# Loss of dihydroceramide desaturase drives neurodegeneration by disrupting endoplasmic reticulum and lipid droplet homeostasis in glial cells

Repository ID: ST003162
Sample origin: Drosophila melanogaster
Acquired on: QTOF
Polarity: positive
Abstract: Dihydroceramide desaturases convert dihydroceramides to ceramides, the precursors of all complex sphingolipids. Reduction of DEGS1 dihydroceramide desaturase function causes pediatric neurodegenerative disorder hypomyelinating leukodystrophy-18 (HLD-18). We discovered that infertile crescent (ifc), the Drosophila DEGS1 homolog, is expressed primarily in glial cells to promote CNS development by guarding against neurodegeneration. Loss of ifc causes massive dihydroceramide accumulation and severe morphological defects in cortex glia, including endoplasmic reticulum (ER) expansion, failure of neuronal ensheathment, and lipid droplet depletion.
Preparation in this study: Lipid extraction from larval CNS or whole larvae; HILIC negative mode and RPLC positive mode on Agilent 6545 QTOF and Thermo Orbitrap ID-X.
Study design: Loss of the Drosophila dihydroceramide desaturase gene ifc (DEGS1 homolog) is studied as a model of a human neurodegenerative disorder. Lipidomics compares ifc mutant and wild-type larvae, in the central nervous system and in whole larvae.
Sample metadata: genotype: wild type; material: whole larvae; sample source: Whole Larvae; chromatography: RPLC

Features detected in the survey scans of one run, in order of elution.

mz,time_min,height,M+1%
223.064,3.13,3.5e3,-
353.049,3.13,1.7e3,-
297.083,3.13,1.6e3,-
207.032,3.13,1.3e3,-
346.223,3.14,3.2e3,27
369.258,3.14,2.9e3,30
337.075,3.14,1.6e3,-
355.244,3.15,2.3e3,-
453.228,3.15,1.7e3,-
113.061,3.16,1.4e3,-
299.306,3.17,4.0e3,30
368.246,3.17,1.4e3,-
478.322,3.18,4.5e3,-
522.400,3.18,2.9e3,-
479.329,3.18,2.7e3,-
414.297,3.18,8.9e3,-
536.416,3.18,4.0e3,34
435.295,3.18,3.0e3,34
473.251,3.18,3.0e3,27
482.309,3.18,2.1e3,39
473.316,3.18,1.8e3,-
415.316,3.19,7.5e3,28
298.347,3.19,2.9e3,26
480.315,3.19,1.6e3,-
554.187,3.20,5.0e3,32
592.141,3.20,1.9e3,-
310.238,3.20,1.8e3,-
93.070,3.20,1.7e3,-
487.338,3.20,1.7e3,-
598.148,3.20,1.5e3,36
79.054,3.20,1.5e3,-
191.180,3.21,7.4e3,17
209.190,3.21,7.4e3,20
109.101,3.21,2.0e3,-
81.070,3.21,1.9e3,-
755.441,3.21,1.9e3,65
95.085,3.21,1.8e3,-
417.298,3.21,1.8e3,-
931.403,3.21,1.6e3,56
77.038,3.21,1.3e3,-
752.133,3.22,4.2e3,29
576.169,3.22,3.8e3,-
338.233,3.22,3.7e3,24
121.101,3.22,3.7e3,-
430.336,3.22,3.4e3,26
730.150,3.22,3.1e3,36
59.060,3.22,2.2e3,-
135.117,3.22,1.9e3,-
774.114,3.22,1.9e3,-
317.197,3.22,1.5e3,-
950.075,3.22,1.5e3,37
579.293,3.23,8.0e3,31
537.317,3.23,5.3e3,35
619.285,3.23,4.3e3,35
928.094,3.23,2.3e3,35
107.085,3.23,1.9e3,-
721.461,3.23,1.6e3,57
85.028,3.23,6.8e3,-
445.291,3.23,2.6e3,24
97.064,3.23,2.1e3,-
396.311,3.24,6.8e3,25
472.310,3.24,5.3e3,-
344.243,3.24,3.6e3,20
381.237,3.24,1.5e3,-
366.226,3.24,1.4e3,-
84.081,3.26,1.7e3,-
502.314,3.26,1.4e3,-
416.327,3.27,1.5e3,-
490.337,3.27,1.5e3,-
484.384,3.28,2.3e3,31
85.076,3.31,2.8e3,-
518.324,3.33,7.1e3,38
316.321,3.33,1.7e3,31
93.042,3.33,1.3e3,-
268.264,3.33,8.2e3,20
225.209,3.33,3.7e3,20
395.255,3.33,1.4e3,-
228.269,3.35,4.3e3,16
426.262,3.36,1.8e3,-
242.285,3.38,3.6e3,19
244.228,3.38,2.3e3,-
1016.596,3.38,1.5e3,-
131.961,3.39,1.4e3,-
332.331,3.41,5.5e3,27
314.305,3.42,2.7e3,-
1016.690,3.43,1.4e3,-
412.865,3.44,2.2e3,-
597.303,3.45,4.5e3,34
490.291,3.45,3.0e3,31
619.285,3.47,2.4e3,-
579.293,3.48,7.1e3,31
382.258,3.48,2.3e3,26
346.223,3.48,2.2e3,24
113.061,3.48,2.0e3,-
516.309,3.49,1.4e3,36
610.810,3.50,1.8e3,-
374.915,3.51,5.2e3,-
93.039,3.51,1.5e3,-
1016.600,3.51,1.5e3,-
390.265,3.51,1.4e3,-
455.384,3.52,4.8e3,35
357.274,3.52,2.7e3,36
85.029,3.52,1.5e3,-
339.253,3.53,3.0e3,35
379.256,3.53,2.3e3,-
343.259,3.53,1.6e3,-
840.568,3.54,1.9e3,49
458.395,3.54,1.9e3,29
588.830,3.55,1.8e3,-
144.982,3.55,1.8e3,-
726.842,3.56,1.8e3,-
796.542,3.59,3.3e3,54
924.786,3.59,1.6e3,-
316.321,3.60,1.5e3,-
482.323,3.61,1.6e3,-
362.290,3.62,1.6e3,-
368.259,3.62,1.5e3,-
200.201,3.63,1.7e3,-
286.240,3.63,1.3e3,-
752.515,3.64,4.7e3,48
399.392,3.65,1.4e3,-
388.207,3.67,1.5e3,-
564.168,3.67,2.2e3,-
431.348,3.67,1.8e3,-
542.183,3.67,1.7e3,-
417.334,3.67,1.6e3,41
459.306,3.67,1.5e3,-
445.364,3.68,6.9e3,24
388.281,3.68,4.5e3,-
97.076,3.68,3.2e3,-
88.040,3.68,2.3e3,-
710.467,3.68,2.3e3,38
134.045,3.69,5.4e3,-
390.267,3.69,1.4e3,-
740.129,3.69,1.4e3,-
326.233,3.70,2.3e3,-
708.488,3.71,6.7e3,-
311.258,3.71,1.9e3,-
452.277,3.72,8.5e3,27
198.953,3.73,7.1e3,-
368.292,3.74,3.1e3,-
383.363,3.74,1.4e3,-
57.070,3.75,1.6e3,-
98.984,3.76,3.7e3,-
354.278,3.76,1.9e3,-
418.307,3.77,5.5e3,38
267.172,3.77,3.6e3,-
1016.507,3.77,1.5e3,-
572.860,3.78,4.1e3,-
158.961,3.79,6.2e3,-
516.307,3.79,4.8e3,35
946.767,3.80,1.6e3,-
468.389,3.82,2.0e3,45
383.327,3.82,1.6e3,-
85.910,3.83,2.0e3,-
497.434,3.83,1.9e3,-
105.954,3.84,5.6e3,-
392.241,3.84,1.8e3,-
483.418,3.84,1.4e3,-
550.879,3.85,4.4e3,-
512.415,3.86,1.9e3,-
370.259,3.87,3.6e3,30
556.441,3.87,1.4e3,-
352.935,3.87,9.4e3,-
395.257,3.87,1.7e3,-
748.823,3.90,2.6e3,-
411.358,3.93,2.7e3,-
416.312,3.94,1.7e3,-
556.202,3.94,1.3e3,-
417.332,3.95,3.6e3,29
473.323,3.95,2.7e3,41
737.492,3.96,7.7e3,47
445.364,3.96,7.3e3,28
431.348,3.96,5.5e3,29
148.060,3.96,5.4e3,10
482.324,3.96,4.6e3,-
279.159,3.96,4.1e3,26
102.056,3.96,2.5e3,-
149.023,3.97,8.7e3,-
650.221,3.98,1.4e3,-
474.259,3.99,2.4e3,24
311.258,4.00,1.9e3,-
399.251,4.01,9.0e3,19
500.371,4.01,5.7e3,30
486.355,4.02,2.6e3,33
155.129,4.05,4.3e3,14
390.883,4.06,1.5e3,-
369.257,4.06,4.3e3,-
355.242,4.08,3.0e3,-
370.260,4.10,2.5e3,28
528.899,4.10,1.9e3,-
770.803,4.11,2.1e3,-
502.318,4.14,1.4e3,42
444.332,4.15,9.4e3,26
113.081,4.17,1.5e3,-
478.293,4.18,6.8e3,29
555.293,4.20,7.3e3,32
573.303,4.20,3.1e3,28
595.285,4.20,1.6e3,-
400.306,4.22,5.5e3,28
599.319,4.23,8.3e3,32
498.283,4.23,2.0e3,-
482.324,4.24,8.8e3,32
581.308,4.24,7.4e3,31
621.301,4.24,4.1e3,36
542.322,4.27,1.9e3,-
508.340,4.27,1.8e3,34
474.147,4.27,1.8e3,28
502.347,4.27,1.7e3,-
524.298,4.29,8.9e3,24
371.198,4.29,6.8e3,24
356.283,4.29,3.3e3,-
113.080,4.30,1.3e3,-
412.342,4.31,5.5e3,-
357.298,4.31,2.1e3,-
480.335,4.31,1.9e3,64
397.292,4.32,3.2e3,-
942.636,4.32,1.6e3,58
373.295,4.33,4.6e3,32
355.284,4.34,6.0e3,-
411.251,4.34,4.1e3,23
417.333,4.34,3.8e3,33
413.347,4.34,1.9e3,-
281.248,4.35,1.6e3,32
390.321,4.35,5.3e3,25
474.415,4.35,3.5e3,29
460.399,4.35,2.0e3,28
458.323,4.37,3.0e3,55
485.395,4.38,6.5e3,34
898.609,4.38,3.1e3,61
148.061,4.38,1.5e3,-
422.230,4.39,9.4e3,27
398.327,4.40,5.7e3,-
428.312,4.40,3.4e3,36
471.379,4.40,2.0e3,39
457.364,4.40,1.6e3,-
386.281,4.41,1.3e3,-
330.337,4.43,6.1e3,19
436.309,4.45,2.7e3,-
854.583,4.45,7.6e3,51
239.967,4.45,2.5e3,-
591.284,4.46,2.5e3,38
569.302,4.48,5.6e3,35
394.306,4.49,2.1e3,-
392.280,4.54,2.0e3,-
326.379,4.55,5.0e3,26
281.051,4.55,2.0e3,-
389.112,4.56,9.3e3,38
223.064,4.56,6.5e3,24
297.082,4.56,5.9e3,-
207.033,4.56,3.0e3,-
298.083,4.56,2.4e3,-
302.305,4.56,1.9e3,-
90.119,4.56,1.4e3,-
411.094,4.57,5.0e3,31
371.101,4.57,2.4e3,-
167.056,4.57,1.3e3,-
427.068,4.58,3.8e3,-
110.009,4.59,3.2e3,-
621.300,4.59,2.8e3,41
149.045,4.59,2.5e3,-
599.319,4.60,5.3e3,32
394.258,4.60,2.0e3,-
372.275,4.60,2.9e3,-
411.250,4.61,1.6e3,-
355.284,4.61,1.5e3,-
390.322,4.62,1.8e3,21
395.275,4.63,4.9e3,38
546.280,4.63,1.8e3,-
360.362,4.63,1.6e3,28
373.293,4.63,1.5e3,33
339.290,4.63,1.3e3,-
417.332,4.63,1.3e3,-
508.340,4.64,3.4e3,37
136.062,4.66,1.4e3,-
485.288,4.68,1.3e3,-
511.450,4.70,1.8e3,38
482.405,4.70,1.4e3,-
372.347,4.71,4.2e3,29
473.467,4.71,1.9e3,-
394.330,4.72,2.0e3,-
497.434,4.72,1.4e3,40
576.332,4.75,6.4e3,35
590.347,4.75,5.9e3,50
562.316,4.75,2.0e3,40
506.254,4.76,6.6e3,31
489.227,4.77,7.8e3,31
85.028,4.80,2.1e3,-
474.415,4.81,1.5e3,-
395.276,4.82,8.2e3,26
390.322,4.82,3.4e3,26
341.269,4.83,4.4e3,34
424.343,4.83,4.1e3,30
595.317,4.83,2.1e3,33
373.295,4.83,2.0e3,-
355.285,4.83,2.0e3,38
411.251,4.84,2.4e3,-
372.275,4.85,1.6e3,-
441.189,4.91,1.8e3,35
490.338,4.94,2.0e3,30
432.273,4.96,4.6e3,26
448.247,4.96,2.3e3,35
461.304,4.96,1.3e3,-
410.290,4.97,6.2e3,24
420.323,5.01,1.4e3,35
399.359,5.02,7.9e3,-
296.294,5.03,1.4e3,-
372.347,5.04,2.9e3,38
360.362,5.04,2.3e3,23
332.964,5.04,2.0e3,20
272.259,5.07,3.2e3,22
454.293,5.09,5.4e3,-
142.118,5.11,2.0e3,-
485.351,5.13,1.3e3,30
342.334,5.14,1.4e3,-
444.368,5.15,9.4e3,33
408.323,5.19,2.2e3,33
518.322,5.20,4.7e3,36
94.040,5.20,2.2e3,-
184.073,5.22,2.2e3,-
458.348,5.23,9.2e3,33
544.338,5.23,1.3e3,37
328.321,5.24,5.9e3,25
463.304,5.24,1.3e3,41
792.783,5.26,1.4e3,-
367.284,5.29,1.9e3,40
419.277,5.32,1.8e3,-
736.520,5.32,1.8e3,39
397.296,5.32,1.4e3,-
444.368,5.33,9.7e3,33
266.244,5.33,2.6e3,-
414.322,5.33,5.9e3,29
439.389,5.38,1.4e3,-
692.494,5.40,1.9e3,43
370.295,5.41,2.9e3,32
509.302,5.43,1.4e3,32
398.366,5.44,1.9e3,-
314.270,5.45,2.0e3,25
228.232,5.48,2.5e3,-
476.275,5.49,4.6e3,28
313.274,5.49,2.0e3,-
652.237,5.50,2.8e3,-
648.468,5.52,1.8e3,38
339.290,5.56,2.6e3,-
502.292,5.56,1.6e3,-
368.353,5.57,1.4e3,-
340.295,5.57,1.4e3,-
298.274,5.58,1.6e3,-
123.091,5.59,1.9e3,-
604.441,5.62,1.3e3,-
544.338,5.66,2.3e3,-
360.363,5.69,3.4e3,34
487.320,5.69,1.8e3,38
509.302,5.70,1.9e3,36
496.421,5.72,1.7e3,-
240.229,5.73,1.8e3,-
540.447,5.73,1.8e3,38
439.213,5.75,1.8e3,-
346.331,5.75,1.3e3,-
111.091,5.76,1.6e3,-
241.222,5.77,3.3e3,21
214.919,5.77,2.2e3,-
286.311,5.79,2.5e3,26
453.228,5.79,2.1e3,-
600.468,5.80,1.5e3,-
266.928,5.80,1.5e3,-
414.358,5.86,7.0e3,42
556.442,5.92,2.0e3,45
88.087,5.92,1.7e3,-
408.273,5.92,7.4e3,22
424.246,5.92,3.1e3,-
510.356,5.94,2.2e3,33
700.232,5.94,1.5e3,-
82.913,5.96,1.5e3,-
339.289,5.96,1.6e3,-
678.252,5.97,2.4e3,-
614.391,6.00,3.7e3,-
512.416,6.00,2.3e3,30
133.101,6.01,8.8e3,-
589.419,6.01,2.3e3,34
351.180,6.01,1.7e3,-
171.102,6.02,5.8e3,-
528.313,6.02,2.1e3,-
153.091,6.02,2.0e3,-
467.279,6.02,1.6e3,-
104.062,6.02,1.5e3,-
254.248,6.02,1.4e3,-
615.395,6.02,1.4e3,-
149.096,6.03,6.2e3,-
91.054,6.03,4.4e3,12
319.191,6.03,1.5e3,-
625.396,6.04,3.6e3,37
612.406,6.04,1.5e3,47
639.412,6.04,1.4e3,-
453.228,6.11,1.9e3,-
468.389,6.11,2.6e3,34
240.228,6.11,1.6e3,-
369.257,6.19,2.9e3,25
266.244,6.19,2.7e3,-
440.375,6.20,1.5e3,42
